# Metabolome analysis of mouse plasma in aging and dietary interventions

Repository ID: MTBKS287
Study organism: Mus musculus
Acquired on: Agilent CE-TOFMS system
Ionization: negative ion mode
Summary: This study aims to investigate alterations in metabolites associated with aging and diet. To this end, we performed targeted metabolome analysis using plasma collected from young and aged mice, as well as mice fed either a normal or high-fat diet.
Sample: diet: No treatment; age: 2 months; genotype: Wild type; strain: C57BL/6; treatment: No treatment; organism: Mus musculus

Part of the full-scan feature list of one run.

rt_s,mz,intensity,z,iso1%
1603,118.731,1.7e3,-,-
1603,61.729,1.6e3,-,-
1604,61.237,2.3e3,-,-
1604,60.185,6.8e3,-,-
1604,60.692,3.2e3,-,-
1605,120.518,3.9e3,-,-
1606,60.122,8.7e3,-,-
1606,155.005,1.9e3,-,-
1607,106.022,1.6e3,-,-
1608,92.134,1.1e4,-,-
1608,60.167,7.0e3,-,-
1608,92.163,5.7e3,-,-
1608,58.942,4.5e3,-,-
1608,137.048,1.8e3,-,-
1608,124.036,1.6e3,-,-
1608,118.965,1.8e3,-,-
1608,118.928,1.7e3,-,-
1610,121.600,1.5e3,-,-
1610,96.970,1.6e3,-,-
1611,122.053,2.6e3,-,-
1612,121.677,1.5e3,-,-
1612,60.959,2.4e3,-,-
1612,61.278,2.1e3,-,-
1612,118.922,1.8e3,-,-
1613,59.984,1.5e4,-,-
1613,121.170,2.7e3,-,-
1613,137.045,1.7e3,-,-
1614,60.330,5.2e3,-,-
1614,61.218,2.3e3,-,-
1614,118.338,2.1e3,-,-
1614,123.986,1.5e3,-,-
1614,118.579,1.9e3,-,-
1614,121.638,1.7e3,-,-
1615,61.150,2.4e3,-,-
1616,92.336,2.9e3,-,-
1616,61.523,1.6e3,-,-
1616,121.587,1.6e3,-,-
1616,60.510,3.9e3,-,-
1617,61.528,1.7e3,-,-
1617,94.992,1.6e3,-,-
1618,121.138,3.1e3,-,-
1618,62.025,2.3e3,-,-
1618,58.906,4.0e3,-,-
1618,92.538,1.8e3,-,-
1620,59.609,1.5e4,-,-
1620,60.375,4.9e3,-,-
1620,118.541,1.8e3,-,-
1620,106.022,1.7e3,-,-
1620,96.974,1.6e3,-,-
1620,60.429,4.4e3,-,-
1620,123.991,1.8e3,-,-
1622,120.985,2.5e3,-,-
1622,121.215,2.3e3,-,-
1622,61.410,1.9e3,-,-
1622,118.756,1.7e3,-,-
1622,92.214,4.4e3,-,-
1622,62.029,2.1e3,-,-
1623,119.989,6.3e3,-,-
1624,119.531,1.6e4,-,-
1624,59.980,1.5e4,-,-
1624,120.883,2.4e3,-,-
1624,60.113,8.4e3,-,-
1624,60.235,5.8e3,-,-
1625,120.614,3.3e3,-,-
1625,294.977,2.3e3,-,-
1625,155.001,1.8e3,-,-
1626,60.429,4.2e3,-,-
1626,61.815,1.5e3,-,-
1626,120.519,3.6e3,-,-
1626,60.647,3.4e3,-,-
1626,77.023,1.5e3,-,-
1628,60.447,4.3e3,-,-
1628,58.915,4.1e3,-,-
1628,60.547,3.8e3,-,-
1628,120.602,3.6e3,-,-
1628,94.993,1.7e3,-,-
1628,61.619,1.6e3,-,-
1629,92.298,3.2e3,-,-
1630,118.376,2.0e3,-,-
1630,59.680,1.3e4,-,-
1630,59.888,8.3e3,-,-
1630,120.244,5.5e3,-,-
1630,58.839,4.0e3,-,-
1631,121.343,2.1e3,-,-
1631,61.401,1.8e3,-,-
1632,120.691,3.1e3,-,-
1632,120.780,2.9e3,-,-
1632,121.138,2.7e3,-,-
1634,59.627,1.5e4,-,-
1634,60.338,5.1e3,-,-
1634,118.161,2.0e3,-,-
1634,123.991,1.7e3,-,-
1634,61.528,1.7e3,-,-
1634,58.942,4.6e3,-,-
1634,121.574,1.8e3,-,-
1635,92.192,5.1e3,-,-
1635,92.337,3.2e3,-,-
1636,60.130,8.9e3,-,-
1636,118.111,2.1e3,-,-
1636,120.263,5.7e3,-,-
1636,58.501,2.4e3,-,-
1637,59.984,1.5e4,-,-
1637,60.546,3.7e3,-,-
1637,118.408,2.0e3,-,-
1638,58.545,2.8e3,-,-
1639,59.861,8.7e3,-,-
1639,294.982,2.4e3,-,-
1640,119.989,6.2e3,-,-
1640,58.826,4.0e3,-,-
1640,118.965,1.7e3,-,-
1640,119.530,1.6e4,-,-
1640,92.148,1.0e4,-,-
1640,60.230,5.9e3,-,-
1640,92.247,3.9e3,-,-
1640,61.109,3.0e3,-,-
1640,118.629,1.7e3,-,-
1642,155.000,1.8e3,-,-
1642,118.876,1.6e3,-,-
1645,58.759,4.3e3,-,-
1645,60.728,2.9e3,-,-
1645,121.619,1.7e3,-,-
1645,120.691,3.1e3,-,-
1645,121.177,2.5e3,-,-
1645,61.720,1.6e3,-,-
1646,60.366,4.8e3,-,-
1646,92.214,4.5e3,-,-
1646,92.270,3.7e3,-,-
1646,92.314,3.3e3,-,-
1647,58.938,4.4e3,-,-
1648,61.738,1.5e3,-,-
1649,119.568,1.6e4,-,-
1649,59.761,1.1e4,-,-
1649,120.174,7.5e3,-,-
1649,120.761,3.1e3,-,-
1649,61.091,3.0e3,-,-
1649,59.914,8.0e3,-,-
1649,118.922,1.8e3,-,-
1650,120.601,3.5e3,-,-
1650,155.005,1.9e3,-,-
1650,121.401,1.8e3,-,-
1650,123.987,1.5e3,-,-
1651,60.868,2.6e3,-,-
1651,60.239,5.6e3,-,-
1652,92.337,2.9e3,-,-
1652,118.136,2.0e3,-,-
1653,61.400,1.9e3,-,-
1654,121.222,2.2e3,-,-
1654,96.974,1.7e3,-,-
1655,120.569,3.6e3,-,-
1655,121.311,2.0e3,-,-
1655,61.309,2.0e3,-,-
1655,92.521,1.9e3,-,-
1655,194.989,2.9e3,-,-
1655,91.035,2.1e3,-,-
1655,121.356,2.1e3,-,-
1655,61.464,1.8e3,-,-
1657,137.044,1.7e3,-,-
1657,92.315,3.2e3,-,-
1657,62.030,2.4e3,-,-
1658,92.163,5.4e3,-,-
1658,60.357,4.8e3,-,-
1658,58.942,4.6e3,-,-
1658,92.214,4.4e3,-,-
1659,121.523,1.7e3,-,-
1659,96.970,1.7e3,-,-
1660,59.937,7.8e3,-,-
1660,120.499,3.8e3,-,-
1660,60.547,3.7e3,-,-
1660,60.682,3.1e3,-,-
1661,92.532,1.8e3,-,-
1661,59.802,9.9e3,-,-
1661,60.456,4.1e3,-,-
1661,60.574,3.8e3,-,-
1661,118.922,1.6e3,-,-
1662,58.537,2.8e3,-,-
1662,118.782,1.6e3,-,-
1663,119.829,9.0e3,-,-
1663,120.729,3.0e3,-,-
1663,92.348,2.8e3,-,-
1663,120.985,2.5e3,-,-
1663,118.275,2.2e3,-,-
1663,59.694,1.3e4,-,-
1663,118.833,1.7e3,-,-
1663,61.647,1.5e3,-,-
1664,59.639,1.6e4,-,-
1664,120.806,2.7e3,-,-
1664,118.883,1.5e3,-,-
1665,92.134,1.1e4,-,-
1666,92.247,3.8e3,-,-
1667,58.803,4.5e3,-,-
1667,294.982,2.3e3,-,-
1667,137.049,1.7e3,-,-
1668,121.337,2.0e3,-,-
1670,120.972,2.5e3,-,-
1671,73.030,1.5e3,-,-
1672,58.786,4.2e3,-,-
1672,118.820,1.6e3,-,-
1673,60.122,8.5e3,-,-
1673,58.763,4.2e3,-,-
1673,157.035,2.5e3,-,-
1673,62.029,2.2e3,-,-
1674,60.089,1.0e4,-,-
1674,121.254,2.2e3,-,-
1675,120.633,3.4e3,-,-
1675,118.541,1.8e3,-,-
1676,121.177,2.4e3,-,-
1677,60.655,3.3e3,-,-
1677,60.628,3.4e3,-,-
